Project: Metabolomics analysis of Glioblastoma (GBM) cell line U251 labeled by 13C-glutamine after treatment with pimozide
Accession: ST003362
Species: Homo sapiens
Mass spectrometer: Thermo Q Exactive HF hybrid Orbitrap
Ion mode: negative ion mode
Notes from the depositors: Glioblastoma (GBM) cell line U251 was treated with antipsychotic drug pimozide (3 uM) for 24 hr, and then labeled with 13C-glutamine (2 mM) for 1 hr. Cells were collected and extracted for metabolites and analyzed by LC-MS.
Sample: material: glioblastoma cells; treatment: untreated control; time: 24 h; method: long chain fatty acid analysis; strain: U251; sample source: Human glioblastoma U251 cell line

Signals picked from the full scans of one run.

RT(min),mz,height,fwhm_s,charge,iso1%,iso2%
13.68,413.328,2.3e5,4,-,-,-
13.68,443.749,1.5e5,3,-,-,-
13.68,256.227,1.3e5,3,-,-,-
13.68,613.338,1.2e5,4,-,-,-
13.68,369.220,1.0e5,9,-,-,-
13.68,296.998,8.8e4,1,-,-,-
13.68,234.976,1.6e5,48,-,-,-
13.68,337.030,1.1e5,38,-,-,-
13.68,638.416,1.0e5,3,2,86,-
13.68,196.026,1.1e5,8,-,-,-
13.68,353.143,1.0e5,4,-,-,-
13.68,480.363,8.8e4,3,-,-,-
13.70,719.570,2.9e5,7,1,47,9
13.70,360.945,2.4e5,18,-,-,-
13.70,276.992,1.4e5,169,-,-,-
13.70,515.249,1.3e5,5,1,22,-
13.70,423.007,7.8e4,2,-,-,-
13.70,786.532,7.8e4,8,-,-,-
13.70,697.358,5.5e5,6,1,36,-
13.70,457.317,3.5e5,3,1,28,-
13.70,358.948,1.3e5,17,-,-,-
13.70,499.168,1.1e5,10,-,-,-
13.70,307.001,9.2e4,48,-,-,-
13.70,582.158,8.7e4,3,-,-,-
13.70,669.403,8.7e4,1,1,30,-
13.70,355.286,4.8e5,3,1,24,-
13.70,362.942,2.0e5,17,-,-,-
13.70,358.995,8.4e4,93,-,-,-
13.71,489.319,1.1e5,2,1,25,-
13.71,364.939,8.3e4,16,-,-,-
13.71,469.347,8.2e4,2,-,-,-
13.71,440.910,8.9e4,10,-,-,-
13.71,485.198,1.7e5,2,-,-,-
13.72,405.323,5.6e5,3,1,24,-
13.72,285.244,4.8e5,3,1,20,-
13.72,419.338,4.5e5,3,1,26,-
13.72,583.495,4.0e5,4,1,40,24
13.72,442.908,8.0e4,9,-,-,-
13.72,659.511,8.4e4,2,1,31,-
13.72,325.275,1.2e5,3,-,-,-
13.72,374.282,8.4e4,3,-,-,-
13.73,393.305,3.7e5,3,1,20,-
13.73,378.286,2.3e5,3,-,-,-
13.73,565.396,4.8e5,3,1,32,-
13.73,321.243,4.6e5,3,1,24,-
13.73,299.259,3.3e5,4,1,21,-
13.73,541.350,8.1e4,2,-,-,-
13.73,413.219,1.3e5,3,2,46,-
13.73,333.209,1.2e5,3,-,-,-
13.73,454.196,8.6e4,2,-,-,-
13.73,429.195,3.6e5,3,1,31,20
13.73,379.289,3.3e5,3,-,-,-
13.73,353.216,2.6e5,10,-,-,-
13.73,643.449,1.9e5,5,-,-,-
13.73,381.295,9.2e4,3,-,-,-
13.74,395.314,1.0e5,3,-,-,-
13.74,537.320,9.0e4,7,-,-,-
13.74,576.331,8.5e4,5,-,-,-
13.74,455.192,3.6e5,3,1,33,18
13.74,397.334,1.1e5,4,-,-,-
13.74,343.249,1.1e5,4,-,-,-
13.74,409.278,8.3e4,2,-,-,-
13.75,642.444,5.3e5,5,-,-,-
13.75,479.375,1.7e5,3,-,-,-
13.75,571.495,2.0e5,3,1,47,22
13.75,309.244,1.7e5,3,-,-,-
13.75,465.358,1.4e5,3,1,45,-
13.76,571.350,1.3e5,4,-,-,-
13.77,718.469,1.1e5,3,-,-,-
13.77,409.227,1.8e5,4,-,-,-
13.77,309.205,1.1e5,4,-,-,-
13.78,323.221,1.0e5,4,-,-,-
13.78,310.238,8.9e4,2,-,-,-
13.78,255.589,1.7e5,13,-,-,-
13.78,600.331,8.6e4,5,-,-,-
13.78,287.223,1.5e5,8,-,-,-
13.79,423.289,1.5e5,3,-,-,-
13.80,383.317,2.1e5,3,-,-,-
13.80,430.318,2.5e5,3,-,-,-
13.80,440.310,1.3e5,3,-,-,-
13.80,425.291,5.7e5,3,1,25,-
13.80,405.300,1.0e5,3,1,33,-
13.80,502.187,8.4e4,6,-,-,-
13.81,499.214,4.3e5,7,-,-,-
13.81,512.186,8.7e4,9,-,-,-
13.81,439.307,4.4e5,3,-,-,-
13.81,557.130,1.2e5,7,1,38,-
13.81,384.319,7.8e4,3,-,-,-
13.81,255.234,2.6e5,7,1,19,-
13.81,500.217,1.3e5,7,-,-,-
13.81,552.384,7.9e4,3,-,-,-
13.82,580.340,3.1e5,3,1,38,-
13.82,627.461,3.0e5,17,-,-,-
13.82,623.460,1.5e5,12,-,-,-
13.82,567.203,1.0e5,4,-,-,-
13.82,429.211,1.2e5,6,-,-,-
13.83,517.136,5.5e5,6,1,41,-
13.83,641.476,2.1e5,18,-,-,-
13.83,622.456,3.8e5,15,-,-,-
13.83,368.235,1.1e5,7,-,-,-
13.84,271.228,1.6e5,3,-,-,-
13.85,205.955,8.0e4,1,-,-,-
13.85,367.231,3.9e5,10,-,-,-
13.85,262.096,3.9e5,8,2,28,-
13.85,300.227,1.4e5,3,-,-,-
13.85,382.251,1.0e5,5,-,-,-
13.85,495.442,9.9e4,2,1,26,-
13.86,381.248,4.1e5,6,-,-,-
13.86,507.442,2.9e5,2,1,34,-
13.86,335.221,2.6e5,3,-,-,-
13.86,761.414,2.5e5,13,-,-,-
13.86,257.230,2.0e5,3,-,-,-
13.86,325.275,1.9e5,4,1,15,-
13.86,525.199,1.8e5,10,-,-,-
13.86,279.233,1.1e5,4,-,-,-
13.86,420.768,8.8e4,2,-,-,-
13.86,382.146,8.6e4,3,-,-,-
13.87,534.356,1.6e5,3,-,-,-
13.87,364.592,8.6e4,5,-,-,-
13.88,597.417,1.1e5,2,-,-,-
13.88,641.538,3.9e5,2,1,41,-
13.88,216.854,3.9e5,16,-,-,-
13.88,443.302,1.0e5,2,-,-,-
13.88,194.989,9.9e4,2,-,-,-
13.88,349.275,9.4e4,1,-,-,-
13.88,729.188,8.4e4,6,-,-,-
13.88,316.780,8.1e4,2,-,-,-
13.88,403.216,5.6e5,9,-,-,-
13.88,430.318,5.1e5,3,1,27,-
13.88,462.323,1.4e5,2,-,-,-
13.88,709.531,1.4e5,2,1,31,-
13.88,508.304,1.4e5,8,-,-,-
13.88,485.282,1.1e5,9,-,-,-
13.88,223.001,9.7e4,52,-,-,-
13.88,423.288,1.7e5,3,-,-,-
13.88,217.854,1.0e5,4,-,-,-
13.89,387.312,2.3e5,3,-,-,-
13.89,404.218,1.4e5,9,-,-,-
13.90,364.090,2.0e5,13,1,17,-
13.90,461.128,1.9e5,9,1,30,-
13.90,337.286,9.4e4,2,-,-,-
13.90,423.135,1.4e5,7,-,-,-
13.90,455.014,8.0e4,2,-,-,-
13.90,644.433,4.9e5,6,1,44,12
13.90,323.257,2.0e5,3,-,-,-
13.91,395.244,3.5e5,3,-,-,-
13.92,396.247,9.9e4,2,-,-,-
13.92,471.201,1.2e5,5,-,-,-
13.92,403.019,1.2e5,6,-,-,-
13.93,622.406,2.4e5,3,1,33,-
13.93,389.003,1.9e5,18,-,-,-
13.93,385.009,1.9e5,14,-,-,-
13.93,636.425,1.5e5,3,-,-,-
13.93,399.024,9.5e4,6,-,-,-
13.93,269.212,5.2e5,3,-,-,-
13.93,401.021,1.5e5,11,-,-,-
13.93,303.234,1.3e5,5,1,25,-
13.93,557.334,8.9e4,3,-,-,-
13.93,391.000,1.3e5,55,-,-,-
13.93,283.001,8.2e4,4,-,-,-
13.93,233.191,9.8e4,2,-,-,-
13.94,270.216,8.8e4,3,-,-,-
13.94,301.266,2.6e5,3,-,-,-
13.95,247.001,1.2e5,175,-,-,-
13.95,409.278,1.1e5,3,-,-,-
13.95,741.431,1.4e5,13,-,-,-
13.96,387.005,2.6e5,14,-,-,-
13.96,396.902,9.4e4,15,-,-,-
13.97,441.323,9.8e4,2,-,-,-
13.97,596.430,2.1e5,3,1,35,-
13.97,269.104,1.2e5,24,-,-,-
13.97,310.209,8.9e4,2,-,-,-
13.97,269.249,8.4e4,2,-,-,-
13.97,617.424,7.8e4,1,-,-,-
13.97,406.188,1.6e5,11,1,27,-
13.97,762.416,1.2e5,13,1,59,-
13.98,309.205,4.2e5,3,-,-,-
13.98,582.415,3.9e5,3,1,35,-
13.98,341.142,3.7e5,2,1,27,-
13.98,571.350,2.2e5,7,1,36,-
13.98,585.418,1.2e5,3,-,-,-
13.98,360.117,1.1e5,2,-,-,-
13.98,449.291,2.7e5,3,-,-,-
13.98,463.307,2.2e5,3,1,34,-
13.98,405.017,1.1e5,20,-,-,-
13.98,505.424,1.0e5,2,-,-,-
13.98,212.659,8.4e4,2,-,-,-
13.98,448.745,9.2e4,3,-,-,-
13.99,353.216,1.5e5,6,-,-,-
13.99,277.145,7.9e4,1,-,-,-
13.99,301.238,1.0e5,3,-,-,-
13.99,291.233,2.2e5,3,-,-,-
13.99,368.317,1.4e5,3,-,-,-
13.99,370.146,1.1e5,5,-,-,-
13.99,440.910,9.8e4,19,-,-,-
13.99,317.006,9.5e4,26,-,-,-
14.00,585.365,1.7e5,3,1,41,-
14.00,442.907,9.2e4,18,-,-,-
14.00,299.015,8.4e4,8,-,-,-
14.00,265.217,1.3e5,3,-,-,-
